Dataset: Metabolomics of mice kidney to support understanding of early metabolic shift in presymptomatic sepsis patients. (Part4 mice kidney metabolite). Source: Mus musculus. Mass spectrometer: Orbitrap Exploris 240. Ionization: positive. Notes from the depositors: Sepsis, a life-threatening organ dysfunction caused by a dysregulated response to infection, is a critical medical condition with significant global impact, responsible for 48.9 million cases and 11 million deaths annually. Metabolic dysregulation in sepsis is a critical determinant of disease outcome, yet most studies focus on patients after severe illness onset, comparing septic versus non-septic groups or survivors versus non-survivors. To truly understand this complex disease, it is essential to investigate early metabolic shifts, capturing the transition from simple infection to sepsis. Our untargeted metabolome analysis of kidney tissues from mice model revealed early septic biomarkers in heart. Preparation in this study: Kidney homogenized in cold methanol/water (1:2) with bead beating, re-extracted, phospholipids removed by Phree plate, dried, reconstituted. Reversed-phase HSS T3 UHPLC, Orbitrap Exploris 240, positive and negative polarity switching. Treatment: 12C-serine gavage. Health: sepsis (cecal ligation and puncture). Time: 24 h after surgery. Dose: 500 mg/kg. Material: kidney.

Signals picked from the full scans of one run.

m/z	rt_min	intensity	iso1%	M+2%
292.133	5.35	3.6e5	-	-
331.198	5.35	3.5e5	-	-
587.353	5.35	3.4e5	-	-
514.600	5.35	3.1e5	75	-
434.730	5.35	2.8e5	-	-
171.113	5.35	2.4e5	-	-
279.134	5.36	1.9e6	16	-
335.704	5.36	6.3e5	28	-
130.086	5.36	5.8e5	-	-
477.278	5.36	3.1e5	98	-
330.542	5.36	2.8e5	-	-
316.127	5.36	2.7e5	-	-
352.198	5.37	2.0e6	19	-
421.193	5.37	1.8e6	21	-
321.706	5.37	1.6e6	32	-
276.181	5.37	9.3e5	-	-
443.175	5.37	8.4e5	-	-
312.153	5.37	4.1e5	-	-
577.281	5.37	3.0e5	64	-
389.239	5.37	2.5e5	-	-
80.049	5.39	6.1e5	-	-
424.741	5.39	6.1e5	57	-
331.234	5.39	5.3e5	-	-
136.062	5.39	5.0e5	-	-
172.097	5.39	4.2e5	-	-
183.076	5.39	3.5e5	-	-
190.107	5.39	3.4e5	-	-
416.262	5.39	3.3e5	21	-
442.235	5.39	2.9e5	48	-
403.220	5.39	2.6e5	-	-
81.033	5.39	2.6e5	-	-
150.055	5.40	9.6e5	-	-
375.235	5.40	5.7e5	-	-
230.139	5.40	4.8e5	-	-
272.160	5.40	3.8e5	-	-
590.294	5.40	3.5e5	27	-
182.081	5.40	3.1e5	-	-
318.166	5.40	2.5e5	-	-
285.083	5.41	1.1e6	-	-
584.297	5.41	8.7e5	66	-
307.065	5.41	8.2e5	-	-
359.265	5.41	7.9e5	-	-
514.262	5.41	6.6e5	26	-
459.252	5.41	6.3e5	44	-
411.745	5.41	3.8e5	-	-
510.939	5.41	3.2e5	66	-
411.224	5.41	2.8e5	-	-
536.244	5.41	2.6e5	-	-
485.359	5.42	1.9e6	32	-
445.770	5.42	1.1e6	51	-
407.229	5.42	5.0e5	20	-
431.220	5.42	2.7e5	32	-
76.039	5.43	1.8e6	-	-
146.081	5.43	1.2e6	-	-
278.117	5.43	6.6e5	-	-
144.065	5.43	6.2e5	-	-
282.143	5.43	4.6e5	-	-
372.704	5.43	4.2e5	38	-
168.063	5.43	3.7e5	-	-
290.117	5.43	2.6e5	-	-
235.111	5.44	1.7e6	10	-
467.741	5.44	1.5e6	43	-
298.115	5.44	7.3e5	-	-
456.731	5.44	6.5e5	50	-
391.896	5.44	5.8e5	58	-
503.229	5.44	3.5e5	-	-
393.251	5.44	3.2e5	23	-
388.255	5.44	2.7e5	-	-
587.341	5.44	2.7e5	64	-
147.047	5.45	1.9e6	7	-
104.053	5.45	1.8e6	-	-
334.186	5.45	1.8e6	16	-
241.118	5.45	1.4e6	14	-
252.109	5.45	8.4e5	-	-
373.256	5.45	8.0e5	-	-
318.202	5.45	5.7e5	18	-
443.280	5.45	4.4e5	14	-
259.129	5.45	4.4e5	-	-
351.223	5.45	3.3e5	-	-
430.225	5.45	2.6e5	44	-
347.193	5.45	2.5e5	-	-
281.113	5.46	6.7e5	-	-
465.293	5.46	5.7e5	47	-
338.171	5.46	5.7e5	17	-
144.138	5.46	3.2e5	-	-
361.198	5.48	1.9e6	15	-
551.319	5.48	1.1e6	32	-
265.195	5.48	9.1e5	22	-
247.129	5.48	5.1e5	-	-
620.011	5.48	3.4e5	109	-
381.213	5.48	2.6e5	-	-
414.264	5.49	1.0e6	40	-
340.198	5.49	8.9e5	-	-
306.701	5.49	3.3e5	-	-
598.398	5.49	2.7e5	67	-
279.137	5.49	2.6e5	-	-
320.174	5.50	7.9e5	-	-
612.305	5.50	6.9e5	66	-
501.719	5.50	6.8e5	58	-
267.098	5.50	6.7e5	-	-
